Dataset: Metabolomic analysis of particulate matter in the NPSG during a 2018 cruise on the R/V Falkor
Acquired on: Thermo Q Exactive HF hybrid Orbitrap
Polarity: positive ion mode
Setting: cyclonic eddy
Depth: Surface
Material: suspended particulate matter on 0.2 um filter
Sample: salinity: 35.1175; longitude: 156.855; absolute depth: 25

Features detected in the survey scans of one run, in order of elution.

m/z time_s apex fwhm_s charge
328.978 744 5.7e4 76 -
218.102 744 4.9e4 26 -
246.170 746 1.3e5 205 -
151.112 746 1.2e5 213 -
225.123 746 5.1e4 125 -
115.123 746 4.8e4 102 -
193.086 746 4.2e4 6 -
313.044 746 3.8e4 14 -
84.081 746 3.5e4 10 -
304.175 747 1.5e5 208 -
153.033 747 7.4e4 192 -
251.128 747 6.5e4 210 -
350.181 747 5.4e4 50 -
327.180 747 5.2e4 68 -
116.118 747 4.6e4 34 -
317.159 747 4.2e4 5 -
240.123 747 4.0e4 30 -
141.014 747 3.9e4 30 -
277.199 747 3.7e4 15 -
313.143 748 6.0e4 164 -
207.138 748 4.3e4 20 -
271.190 748 4.1e4 25 -
313.164 749 5.4e4 197 -
319.194 749 3.8e4 5 -
272.186 750 4.9e4 14 -
354.940 750 4.6e4 9 -
308.207 750 3.8e4 16 -
336.326 750 3.7e4 10 -
149.060 751 4.9e4 65 -
183.113 751 4.7e4 24 -
238.988 752 7.5e4 146 -
434.239 752 4.1e4 25 -
299.185 752 3.8e4 8 -
227.091 752 3.6e4 4 -
167.047 753 1.1e5 195 -
118.035 753 6.4e4 191 -
153.102 753 4.5e4 13 -
290.269 753 4.5e4 20 -
203.092 753 3.7e4 5 -
118.123 753 7.6e4 197 -
368.228 753 4.4e4 18 -
191.107 754 4.7e4 9 -
403.135 757 4.6e4 10 -
408.259 758 3.6e4 10 -
329.196 758 3.5e4 5 -
95.050 759 8.3e4 20 -
185.026 759 4.7e4 26 -
358.222 759 3.9e4 6 -
105.954 759 3.9e4 19 -
184.075 759 3.6e4 21 -
390.249 760 4.7e4 24 -
120.973 761 5.6e4 66 -
153.127 761 4.8e4 69 -
376.197 761 4.2e4 15 -
219.989 761 4.1e4 19 -
346.186 761 3.8e4 5 -
83.086 761 3.7e4 15 -
212.986 762 7.2e4 189 -
145.934 762 3.6e4 14 -
243.207 762 3.6e4 8 -
259.118 763 4.7e4 30 -
173.117 763 4.1e4 8 -
275.149 763 3.9e4 8 -
241.004 763 3.9e4 13 -
117.103 763 3.9e4 16 -
140.997 763 4.1e4 7 -
96.089 763 3.8e4 21 -
167.013 764 8.9e4 130 -
102.067 764 4.0e4 25 -
273.170 765 4.5e4 25 -
143.107 765 4.0e4 21 -
182.024 766 1.6e5 53 -
168.044 766 1.3e5 66 -
207.073 766 7.9e4 26 -
216.123 766 4.3e4 18 -
161.133 766 3.6e4 8 -
243.159 767 4.6e4 22 -
319.194 767 4.4e4 5 -
410.238 767 4.3e4 25 -
378.249 767 4.0e4 11 -
335.189 767 4.0e4 14 -
101.108 768 3.5e4 10 -
87.092 771 1.6e5 4 -
142.054 771 1.4e5 196 -
192.062 771 1.1e5 152 -
228.159 771 4.9e4 26 -
184.075 771 4.3e4 7 -
360.238 771 4.2e4 27 -
153.102 771 3.9e4 12 -
119.069 771 3.8e4 9 -
186.160 771 3.8e4 8 -
103.087 771 3.7e4 5 -
142.123 771 3.6e4 11 -
330.191 773 4.4e4 6 -
184.057 773 4.4e4 25 -
84.056 773 3.8e4 23 -
259.118 773 4.7e4 21 -
220.118 773 4.6e4 34 -
127.112 773 4.5e4 6 -
184.105 773 4.4e4 8 -
